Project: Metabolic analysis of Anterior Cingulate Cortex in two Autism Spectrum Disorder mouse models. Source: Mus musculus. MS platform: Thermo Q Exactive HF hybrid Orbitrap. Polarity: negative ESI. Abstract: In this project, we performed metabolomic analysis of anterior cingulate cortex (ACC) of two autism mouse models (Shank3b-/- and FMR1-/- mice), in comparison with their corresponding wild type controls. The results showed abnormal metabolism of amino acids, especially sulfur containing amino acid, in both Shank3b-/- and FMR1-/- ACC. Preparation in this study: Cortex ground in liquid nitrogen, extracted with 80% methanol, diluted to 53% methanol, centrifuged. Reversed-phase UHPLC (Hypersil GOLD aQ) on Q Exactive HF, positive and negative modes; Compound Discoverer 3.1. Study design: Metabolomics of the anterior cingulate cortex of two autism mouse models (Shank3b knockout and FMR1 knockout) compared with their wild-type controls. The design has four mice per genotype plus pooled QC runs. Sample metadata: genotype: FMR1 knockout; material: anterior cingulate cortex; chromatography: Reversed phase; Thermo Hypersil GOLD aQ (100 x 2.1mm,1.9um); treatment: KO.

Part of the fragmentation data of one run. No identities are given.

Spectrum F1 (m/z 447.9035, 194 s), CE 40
top [above 50% of base peak]: [58.5115 / 81.7909 / 87.9375 / 118.4061 / 303.3610 / 336.4348]

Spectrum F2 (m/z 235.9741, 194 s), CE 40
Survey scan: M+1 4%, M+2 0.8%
top [above 50% of base peak]: [59.0140]
mid [4-15%]: [191.9845 / 235.9741]
low [below 4%]: [208.9512]

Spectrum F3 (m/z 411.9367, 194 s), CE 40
top [above 50% of base peak]: [59.0140 / 235.9733]
mid [4-15%]: [89.0015 / 111.0881 / 170.2049 / 234.9760]

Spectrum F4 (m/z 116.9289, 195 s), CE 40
top [above 50% of base peak]: [116.9289]
high [15-50%]: [99.9262]
low [below 4%]: [100.9263]

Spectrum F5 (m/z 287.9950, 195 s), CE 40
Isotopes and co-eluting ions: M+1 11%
top [above 50% of base peak]: [59.0140]
mid [4-15%]: [67.0020 / 131.8725 / 227.9697]

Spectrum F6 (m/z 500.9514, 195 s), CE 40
top [above 50% of base peak]: [290.1438 / 355.0985 / 379.2733 / 500.9546]

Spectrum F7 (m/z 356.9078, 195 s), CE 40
top [above 50% of base peak]: [59.0140 / 73.9665 / 111.9299 / 115.0496 / 162.0894 / 215.9832 / 248.1326 / 349.2725]

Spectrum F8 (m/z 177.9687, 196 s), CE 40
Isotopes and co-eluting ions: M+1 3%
top [above 50% of base peak]: [59.0141]
low [below 4%]: [90.9238 / 91.9315 / 151.9532]

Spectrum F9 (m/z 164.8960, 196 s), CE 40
top [above 50% of base peak]: [164.8962]
mid [4-15%]: [118.9243 / 147.8934]
low [below 4%]: [64.9821 / 67.0610 / 73.0770 / 136.1752]

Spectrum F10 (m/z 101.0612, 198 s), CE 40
top [above 50% of base peak]: [101.0612]
mid [4-15%]: [80.9697]

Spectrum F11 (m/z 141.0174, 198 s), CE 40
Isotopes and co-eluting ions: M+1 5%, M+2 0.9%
top [above 50% of base peak]: [59.0140]
mid [4-15%]: [101.1372 / 124.1025 / 129.9104]

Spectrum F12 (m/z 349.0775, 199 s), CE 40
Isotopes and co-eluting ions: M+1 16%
top [above 50% of base peak]: [135.0317 / 267.0744]
mid [4-15%]: [86.0158 / 232.1998]

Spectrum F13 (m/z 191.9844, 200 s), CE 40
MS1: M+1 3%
top [above 50% of base peak]: [59.0141]
mid [4-15%]: [107.9268]
low [below 4%]: [90.9237 / 91.9321 / 150.9352]

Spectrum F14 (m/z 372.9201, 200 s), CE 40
top [above 50% of base peak]: [59.0142]
high [15-50%]: [174.9345 / 193.9655 / 200.2487 / 236.9750]

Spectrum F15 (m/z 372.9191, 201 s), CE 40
top [above 50% of base peak]: [59.0141]
high [15-50%]: [52.6645 / 129.1752 / 138.7950 / 182.5883 / 338.6415 / 354.2590]
mid [4-15%]: [59.1266 / 128.5074 / 293.0887]

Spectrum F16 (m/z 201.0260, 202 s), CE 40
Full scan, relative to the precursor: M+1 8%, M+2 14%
top [above 50% of base peak]: [59.0141]
high [15-50%]: [99.9262]
mid [4-15%]: [158.8942 / 159.8942 / 201.0263]
low [below 4%]: [100.9263 / 157.0367]

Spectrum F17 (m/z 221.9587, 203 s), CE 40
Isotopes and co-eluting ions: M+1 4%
top [above 50% of base peak]: [59.0141 / 177.9688]
mid [4-15%]: [61.1854 / 68.6103 / 71.8711 / 128.3218 / 146.8136 / 211.4188]

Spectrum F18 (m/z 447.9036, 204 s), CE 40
top [above 50% of base peak]: [70.2161 / 71.8404 / 75.6526 / 87.5167 / 96.2786 / 101.3449 / 109.2448 / 143.5328 / 171.7580 / 184.9780 / 206.2946 / 308.6256]

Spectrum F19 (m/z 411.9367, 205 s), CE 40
top [above 50% of base peak]: [59.0141 / 235.9742]
high [15-50%]: [234.9758 / 302.2855]
mid [4-15%]: [73.9285 / 142.0691]

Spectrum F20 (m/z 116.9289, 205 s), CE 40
top [above 50% of base peak]: [116.9289]
high [15-50%]: [99.9262]
low [below 4%]: [100.9262]

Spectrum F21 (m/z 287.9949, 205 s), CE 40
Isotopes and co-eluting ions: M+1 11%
top [above 50% of base peak]: [59.0141]
mid [4-15%]: [101.1508 / 172.9759 / 191.7090 / 227.9741]

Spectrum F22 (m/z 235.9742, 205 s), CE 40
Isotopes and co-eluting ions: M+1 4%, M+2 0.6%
top [above 50% of base peak]: [59.0140]
mid [4-15%]: [191.9846 / 235.9741]
low [below 4%]: [208.9514]

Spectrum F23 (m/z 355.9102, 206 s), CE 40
top [above 50% of base peak]: [59.0140 / 89.9255 / 135.9575 / 266.2583 / 351.6687]

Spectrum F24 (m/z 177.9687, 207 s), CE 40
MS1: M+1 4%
top [above 50% of base peak]: [59.0141]
mid [4-15%]: [90.9240 / 91.9318]
low [below 4%]: [151.9535]

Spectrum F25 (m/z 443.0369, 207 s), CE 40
top [above 50% of base peak]: [135.0318 / 267.0748]
high [15-50%]: [103.9891 / 117.9033 / 143.0837]

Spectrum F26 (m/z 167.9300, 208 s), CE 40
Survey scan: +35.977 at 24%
top [above 50% of base peak]: [52.4987 / 61.3846 / 78.9587 / 116.5408 / 130.6510 / 167.9295]

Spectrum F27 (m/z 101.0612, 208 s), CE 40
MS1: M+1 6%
top [above 50% of base peak]: [101.0612]
mid [4-15%]: [85.8833]

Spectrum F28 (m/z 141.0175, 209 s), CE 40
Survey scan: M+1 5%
top [above 50% of base peak]: [59.0141]
mid [4-15%]: [51.0654]

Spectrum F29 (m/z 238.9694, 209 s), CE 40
top [above 50% of base peak]: [59.0140 / 116.9289]
high [15-50%]: [142.9248 / 194.9067]
mid [4-15%]: [176.8961 / 195.9063 / 211.9463 / 220.9030 / 238.9691]
low [below 4%]: [61.0181 / 110.0728 / 117.9296 / 152.9318 / 160.8929]

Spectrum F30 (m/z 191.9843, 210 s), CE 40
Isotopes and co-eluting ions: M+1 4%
top [above 50% of base peak]: [59.0141]
mid [4-15%]: [107.9267]
low [below 4%]: [90.9239 / 150.9361]

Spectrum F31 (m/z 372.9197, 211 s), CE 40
top [above 50% of base peak]: [59.0140]
high [15-50%]: [101.7786 / 105.2321 / 115.9212 / 135.4524 / 155.6023 / 236.9734]

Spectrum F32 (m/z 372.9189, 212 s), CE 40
top [above 50% of base peak]: [59.0141]
high [15-50%]: [115.9203 / 119.0084 / 172.9785 / 174.9346 / 285.8663]

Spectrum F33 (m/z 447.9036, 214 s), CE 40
top [above 50% of base peak]: [145.8124 / 156.0306 / 167.8400 / 167.9273 / 313.9182 / 352.3174 / 432.4743]

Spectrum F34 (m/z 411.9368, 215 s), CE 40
top [above 50% of base peak]: [59.0140 / 235.9740]
high [15-50%]: [234.9767 / 302.2828]
mid [4-15%]: [61.0494 / 138.1508 / 281.3042]

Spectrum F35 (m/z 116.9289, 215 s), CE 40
top [above 50% of base peak]: [116.9289]
high [15-50%]: [99.9262]
low [below 4%]: [100.9265]

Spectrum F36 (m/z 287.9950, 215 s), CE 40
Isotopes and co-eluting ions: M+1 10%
top [above 50% of base peak]: [59.0141]
mid [4-15%]: [54.8476 / 62.6174 / 64.3329 / 84.2990 / 109.0767 / 112.7573 / 136.9025]

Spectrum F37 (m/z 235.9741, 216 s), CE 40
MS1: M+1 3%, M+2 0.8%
top [above 50% of base peak]: [59.0140]
mid [4-15%]: [191.9845 / 235.9743]
low [below 4%]: [208.9512]

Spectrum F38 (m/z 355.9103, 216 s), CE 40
top [above 50% of base peak]: [59.0141 / 89.9263 / 177.9680 / 194.9905 / 210.9349 / 302.2986]

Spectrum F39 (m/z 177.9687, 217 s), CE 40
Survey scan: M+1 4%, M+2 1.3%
top [above 50% of base peak]: [59.0141]
low [below 4%]: [90.9237 / 91.9316 / 151.9526 / 177.9680]

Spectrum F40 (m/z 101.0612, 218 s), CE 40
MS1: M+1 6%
top [above 50% of base peak]: [101.0611]
mid [4-15%]: [57.0345]

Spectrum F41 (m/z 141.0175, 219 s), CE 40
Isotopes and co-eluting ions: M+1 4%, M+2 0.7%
top [above 50% of base peak]: [59.0141]
mid [4-15%]: [57.9631 / 80.9683 / 127.1562]

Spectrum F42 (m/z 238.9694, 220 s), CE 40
top [above 50% of base peak]: [59.0141 / 116.9289]
high [15-50%]: [194.9066]
mid [4-15%]: [61.0184 / 117.9288 / 142.9253 / 176.8962 / 195.9069 / 211.9465 / 220.9024 / 238.9687]
low [below 4%]: [60.0174 / 110.0727 / 152.9322 / 194.9778]

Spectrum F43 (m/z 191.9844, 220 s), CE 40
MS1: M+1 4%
top [above 50% of base peak]: [59.0141]
mid [4-15%]: [107.9269]
low [below 4%]: [90.9239]

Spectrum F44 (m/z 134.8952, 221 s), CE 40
top [above 50% of base peak]: [134.8951]
mid [4-15%]: [99.9263]
low [below 4%]: [107.9808]

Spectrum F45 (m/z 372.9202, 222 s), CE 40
top [above 50% of base peak]: [59.0141]
high [15-50%]: [94.9465 / 115.9204 / 174.9345 / 236.9735]

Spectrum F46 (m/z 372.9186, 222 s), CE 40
top [above 50% of base peak]: [59.0141]
high [15-50%]: [55.2614 / 62.2309 / 193.9625 / 236.9734]
mid [4-15%]: [62.6201 / 75.4550]

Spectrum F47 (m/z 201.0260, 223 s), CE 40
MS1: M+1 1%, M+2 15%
top [above 50% of base peak]: [59.0140]
high [15-50%]: [99.9262]
mid [4-15%]: [157.0362 / 158.8936 / 159.8944 / 201.0254]
low [below 4%]: [125.0979 / 159.0152]

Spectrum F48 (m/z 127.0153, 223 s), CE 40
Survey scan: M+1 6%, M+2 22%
top [above 50% of base peak]: [53.6505 / 87.5475 / 97.0638 / 101.1524 / 101.6742 / 113.4496 / 117.5681]

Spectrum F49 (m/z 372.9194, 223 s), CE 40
top [above 50% of base peak]: [59.0141]
high [15-50%]: [100.9768 / 174.9342 / 219.2268]
mid [4-15%]: [236.9722]

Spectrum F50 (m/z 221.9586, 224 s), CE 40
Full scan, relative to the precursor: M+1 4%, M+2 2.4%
top [above 50% of base peak]: [59.0140 / 177.9688]
mid [4-15%]: [60.8321 / 74.8015 / 75.6792 / 158.7873 / 203.1215]

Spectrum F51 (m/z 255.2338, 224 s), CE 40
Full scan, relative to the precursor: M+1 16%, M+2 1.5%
top [above 50% of base peak]: [255.2337]
low [below 4%]: [255.2974]

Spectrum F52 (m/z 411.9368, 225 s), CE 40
top [above 50% of base peak]: [59.0140 / 235.9742]
high [15-50%]: [234.9763 / 298.7590]
mid [4-15%]: [52.9338 / 209.0702 / 233.8681 / 243.2628 / 357.7458]

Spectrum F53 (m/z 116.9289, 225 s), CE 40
top [above 50% of base peak]: [116.9289]
high [15-50%]: [99.9262]
low [below 4%]: [100.9263]

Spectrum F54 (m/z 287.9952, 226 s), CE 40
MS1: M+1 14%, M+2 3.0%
top [above 50% of base peak]: [59.0140]
mid [4-15%]: [85.0865 / 125.1092 / 203.9753]

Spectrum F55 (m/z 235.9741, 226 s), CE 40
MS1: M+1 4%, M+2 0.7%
top [above 50% of base peak]: [59.0140]
mid [4-15%]: [191.9846 / 235.9742]
low [below 4%]: [208.9511]

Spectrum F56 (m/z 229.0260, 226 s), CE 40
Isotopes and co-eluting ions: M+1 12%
top [above 50% of base peak]: [229.0258]
mid [4-15%]: [169.9100 / 196.8772 / 211.9202]

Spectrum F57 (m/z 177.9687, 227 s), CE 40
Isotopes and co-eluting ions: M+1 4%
top [above 50% of base peak]: [59.0140]
mid [4-15%]: [90.9236]
low [below 4%]: [91.9316 / 151.9526]

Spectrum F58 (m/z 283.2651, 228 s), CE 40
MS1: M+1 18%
top [above 50% of base peak]: [283.2650]
low [below 4%]: [70.8155]

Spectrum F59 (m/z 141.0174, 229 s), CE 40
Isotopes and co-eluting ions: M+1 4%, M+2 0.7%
top [above 50% of base peak]: [59.0141]
mid [4-15%]: [100.0312 / 137.0265]

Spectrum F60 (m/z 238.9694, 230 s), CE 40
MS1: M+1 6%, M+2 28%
top [above 50% of base peak]: [59.0141 / 116.9289]
high [15-50%]: [142.9256 / 194.9065]
mid [4-15%]: [176.8961 / 195.9069 / 211.9462 / 220.9036]
low [below 4%]: [60.0172 / 117.9290 / 152.9324 / 238.9705]
